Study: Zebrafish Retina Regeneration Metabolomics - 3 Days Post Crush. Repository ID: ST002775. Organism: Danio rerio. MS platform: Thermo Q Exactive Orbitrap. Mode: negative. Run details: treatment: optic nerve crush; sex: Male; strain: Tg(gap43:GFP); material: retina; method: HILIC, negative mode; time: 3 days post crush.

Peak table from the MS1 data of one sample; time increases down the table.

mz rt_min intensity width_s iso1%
106.922 3.90 1.1e5 13 -
137.891 3.92 8.1e5 8 -
200.806 3.92 1.3e5 12 -
277.156 3.94 1.1e6 5 16
94.989 3.94 1.0e6 8 -
135.030 3.94 5.7e5 10 -
193.979 3.94 5.6e5 10 -
295.113 3.94 3.1e5 6 -
313.133 3.94 3.0e5 7 -
356.984 3.94 1.4e5 10 -
487.144 3.94 1.4e5 7 -
173.072 3.94 1.4e5 4 -
180.859 3.94 1.3e5 22 -
278.939 3.94 1.3e5 6 -
144.869 3.94 1.1e5 14 -
331.090 3.94 1.1e5 6 -
132.899 3.95 1.5e6 16 -
164.837 3.95 1.1e6 16 -
139.984 3.95 8.4e5 4 -
197.973 3.95 4.4e5 9 -
253.020 3.95 2.5e5 4 -
217.098 3.95 2.5e5 4 -
312.909 3.95 1.5e5 7 -
242.962 3.95 1.4e5 10 -
246.983 3.95 1.3e5 9 -
108.018 3.95 1.3e5 6 -
166.021 3.95 1.0e5 5 -
243.978 3.97 2.6e5 12 -
245.975 3.97 2.4e5 12 -
316.167 3.97 1.8e5 8 -
360.240 3.97 1.0e5 7 -
199.038 3.99 1.1e6 8 8
295.079 3.99 3.4e5 6 -
789.420 3.99 1.1e5 5 -
168.835 3.99 1.0e5 7 -
267.066 4.01 2.0e6 6 6
94.989 4.01 1.5e6 6 -
571.132 4.01 1.5e6 8 23
293.082 4.01 9.3e5 6 -
535.155 4.01 8.1e5 7 20
267.064 4.01 7.1e5 9 18
150.037 4.01 5.9e5 7 -
303.039 4.01 5.7e5 7 -
186.022 4.01 5.4e5 7 -
434.100 4.01 4.8e5 8 -
329.153 4.01 4.2e5 13 -
181.050 4.01 4.0e5 5 -
267.061 4.01 3.5e5 8 -
252.088 4.01 3.2e5 7 -
325.033 4.01 2.6e5 9 -
257.105 4.01 2.4e5 6 -
363.063 4.01 1.8e5 10 -
177.041 4.01 1.8e5 10 -
223.993 4.01 1.7e5 8 -
87.715 4.01 1.6e5 6 -
261.020 4.01 1.6e5 12 -
320.063 4.01 1.1e5 14 -
395.275 4.01 1.1e5 13 -
349.055 4.01 1.1e5 9 -
150.038 4.02 1.9e6 7 -
139.984 4.02 1.7e6 7 -
176.961 4.02 7.3e5 13 -
454.101 4.02 5.8e5 5 -
96.986 4.02 5.5e5 13 -
173.967 4.02 4.7e5 14 -
305.040 4.02 3.9e5 9 -
330.070 4.02 3.1e5 8 -
456.098 4.02 2.4e5 3 -
222.063 4.02 2.2e5 13 -
110.898 4.02 1.6e5 36 -
71.053 4.02 1.2e5 10 -
103.729 4.02 1.1e5 7 -
243.009 4.02 1.1e5 7 -
132.899 4.04 2.0e6 19 -
364.126 4.04 1.1e6 6 15
306.045 4.04 1.0e6 9 12
173.004 4.04 7.1e5 6 -
75.763 4.04 5.5e5 10 -
183.006 4.04 5.1e5 13 -
160.841 4.04 4.4e5 14 -
164.021 4.04 4.3e5 8 -
239.906 4.04 3.9e5 12 -
347.058 4.04 3.4e5 12 -
241.903 4.04 3.3e5 10 -
99.925 4.04 3.2e5 8 -
337.069 4.04 3.2e5 5 -
126.030 4.04 3.1e5 14 -
175.001 4.04 2.3e5 8 -
141.980 4.04 2.2e5 8 -
238.049 4.04 2.1e5 9 -
219.087 4.04 2.1e5 10 -
301.092 4.04 2.0e5 6 -
249.968 4.04 1.6e5 8 -
418.124 4.04 1.3e5 5 -
87.717 4.04 1.3e5 8 -
294.180 4.04 1.2e5 12 -
464.110 4.04 1.1e5 8 -
279.149 4.06 1.7e6 4 12
189.013 4.06 9.7e5 8 -
302.067 4.06 7.7e5 10 23
